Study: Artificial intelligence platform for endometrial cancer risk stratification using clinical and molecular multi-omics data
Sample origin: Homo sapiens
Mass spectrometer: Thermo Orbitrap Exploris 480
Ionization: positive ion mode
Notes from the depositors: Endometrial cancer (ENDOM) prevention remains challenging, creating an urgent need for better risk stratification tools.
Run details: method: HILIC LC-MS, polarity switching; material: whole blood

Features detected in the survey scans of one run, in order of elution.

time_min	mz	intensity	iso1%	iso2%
0.06	102.128	5.8e6	-	-
0.16	102.128	5.8e6	-	-
0.25	99.055	6.4e5	-	-
0.35	668.074	5.7e5	53	-
0.36	429.373	4.0e6	-	-
0.36	430.379	2.7e6	27	-
0.36	694.137	6.4e5	53	-
0.37	203.001	4.7e6	7	-
0.37	123.044	2.5e6	8	-
0.37	203.070	1.9e6	15	-
0.37	271.060	1.0e6	15	-
0.37	173.060	6.7e5	-	-
0.37	301.038	6.0e5	-	-
0.37	271.027	5.5e5	-	-
0.37	161.060	4.7e5	-	-
0.37	511.345	4.6e5	-	-
0.37	283.027	4.5e5	-	-
0.37	349.215	4.5e5	-	-
0.38	354.100	4.6e6	16	-
0.38	520.433	2.6e6	36	-
0.38	548.428	2.0e6	36	-
0.38	339.053	1.4e6	19	-
0.38	274.144	1.4e6	18	-
0.38	380.116	1.3e6	19	-
0.38	646.395	8.8e5	38	-
0.38	538.443	6.1e5	-	-
0.38	379.084	5.6e5	-	-
0.38	259.097	4.9e5	-	-
0.39	217.086	3.8e6	14	-
0.39	275.092	2.7e6	13	-
0.39	255.065	2.4e6	14	-
0.39	587.206	2.0e6	38	21
0.39	187.075	1.3e6	-	-
0.39	315.053	1.0e6	-	-
0.39	632.264	1.0e6	41	19
0.39	285.043	9.1e5	-	-
0.39	243.102	8.5e5	-	-
0.39	185.060	7.4e5	15	-
0.39	394.132	6.6e5	-	-
0.39	335.200	5.9e5	-	-
0.39	604.233	5.7e5	-	-
0.39	323.058	5.6e5	-	-
0.39	357.136	5.4e5	-	-
0.39	257.080	5.3e5	-	-
0.39	141.054	4.8e5	-	-
0.39	569.159	4.8e5	45	-
0.39	321.184	4.6e5	-	-
0.40	520.355	5.6e6	36	7
0.40	419.234	4.9e6	25	5
0.40	363.172	4.4e6	24	-
0.40	175.075	2.1e6	9	-
0.40	251.047	2.0e6	19	-
0.40	364.342	1.3e6	-	-
0.40	347.315	1.3e6	23	-
0.40	307.109	1.3e6	23	-
0.40	205.086	1.2e6	-	-
0.40	492.323	1.1e6	38	-
0.40	548.386	1.1e6	43	-
0.40	189.091	8.3e5	-	-
0.40	157.065	5.4e5	-	-
0.40	392.373	4.8e5	-	-
0.41	188.071	5.3e6	10	-
0.41	235.097	2.8e6	13	-
0.41	390.131	2.3e6	25	-
0.41	319.284	2.2e6	21	-
0.41	350.138	2.2e6	22	-
0.41	434.090	1.6e6	23	-
0.41	430.095	1.1e6	-	-
0.41	336.311	9.8e5	-	-
0.41	160.076	8.9e5	-	-
0.41	354.133	8.5e5	-	-
0.41	332.128	8.2e5	-	-
0.41	406.105	6.5e5	-	-
0.41	365.320	6.4e5	-	-
0.41	288.160	6.1e5	-	-
0.41	463.287	5.8e5	28	-
0.41	487.297	5.6e5	-	-
0.41	488.325	5.4e5	-	-
0.41	508.043	5.1e5	-	-
0.41	336.123	5.1e5	-	-
0.41	341.266	4.9e5	-	-
0.41	320.128	4.6e5	-	-
0.41	281.226	4.5e5	-	-
0.42	363.310	3.1e6	-	-
0.42	331.263	2.8e6	27	-
0.42	408.368	2.3e6	23	-
0.42	213.164	1.8e6	-	-
0.42	353.178	1.7e6	-	-
0.42	380.337	1.6e6	18	-
0.42	464.371	1.4e6	31	-
0.42	391.342	1.4e6	26	-
0.42	110.060	1.2e6	-	-
0.42	133.052	1.1e6	-	-
0.42	288.232	9.8e5	-	-
0.42	197.133	9.5e5	-	-
0.42	436.399	9.4e5	34	-
0.42	460.293	8.5e5	-	-
0.42	215.978	8.1e5	-	-
0.42	96.044	8.1e5	-	-
0.42	532.353	7.0e5	30	-
